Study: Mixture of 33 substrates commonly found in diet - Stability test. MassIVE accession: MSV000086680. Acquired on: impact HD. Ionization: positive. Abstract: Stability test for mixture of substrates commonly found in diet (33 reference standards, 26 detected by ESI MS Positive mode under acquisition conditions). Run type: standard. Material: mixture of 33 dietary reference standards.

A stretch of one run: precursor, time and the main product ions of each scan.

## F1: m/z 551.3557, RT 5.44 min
m/e	norm. int.
107.969	6
251.047	3
307.112	4
363.175	11
419.228	4
551.355	100

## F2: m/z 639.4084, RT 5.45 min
m/e	norm. int.
104.992	3
107.968	10
192.944	3
283.265	3
333.075	4
337.104	3
621.152	19
622.151	4
639.409	100

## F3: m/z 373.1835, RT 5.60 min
m/e	norm. int.
139.022	39
149.097	16
153.038	29
162.103	20
167.092	12
177.093	14
178.102	16
179.106	16
195.085	100
373.185	33

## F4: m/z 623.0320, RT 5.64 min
m/e	norm. int.
393.971	17
413.979	13
415.973	11
455.987	13
475.993	20
477.989	37
540.006	79
541.007	10
558.016	30
623.033	100

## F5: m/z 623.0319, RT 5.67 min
m/e	norm. int.
331.955	12
393.972	19
413.976	11
415.973	11
455.987	15
475.993	19
477.991	33
540.006	85
558.016	29
623.032	100

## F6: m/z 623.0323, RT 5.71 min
m/e	norm. int.
331.954	11
393.971	17
413.978	12
415.973	11
455.989	16
475.995	15
477.990	35
540.007	81
558.017	29
623.032	100

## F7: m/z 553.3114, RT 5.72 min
m/e	norm. int.
251.048	22
252.047	5
307.111	51
308.112	4
363.173	100
364.177	17
419.236	26
420.237	9
475.298	6
476.295	4

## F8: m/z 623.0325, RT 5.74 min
m/e	norm. int.
331.956	10
393.971	17
413.977	12
415.972	12
455.989	18
475.993	18
477.990	36
540.006	84
558.017	31
623.032	100

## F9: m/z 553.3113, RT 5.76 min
m/e	norm. int.
251.050	14
307.110	47
308.113	9
309.113	6
363.173	100
364.182	10
381.179	3
419.232	23
420.245	7
475.299	9

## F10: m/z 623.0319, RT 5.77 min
m/e	norm. int.
331.955	10
393.971	17
413.978	12
415.973	12
455.989	14
475.995	18
477.989	31
540.006	83
558.017	31
623.032	100

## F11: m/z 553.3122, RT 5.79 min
m/e	norm. int.
251.047	13
307.111	59
308.113	7
363.173	100
364.175	28
419.235	31
420.243	6
475.289	6
550.633	11
551.631	5

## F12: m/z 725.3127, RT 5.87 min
m/e	norm. int.
145.030	11
177.056	21
178.059	5
219.067	100
220.070	20
312.175	4
327.126	6
337.104	6
343.142	3
685.427	4
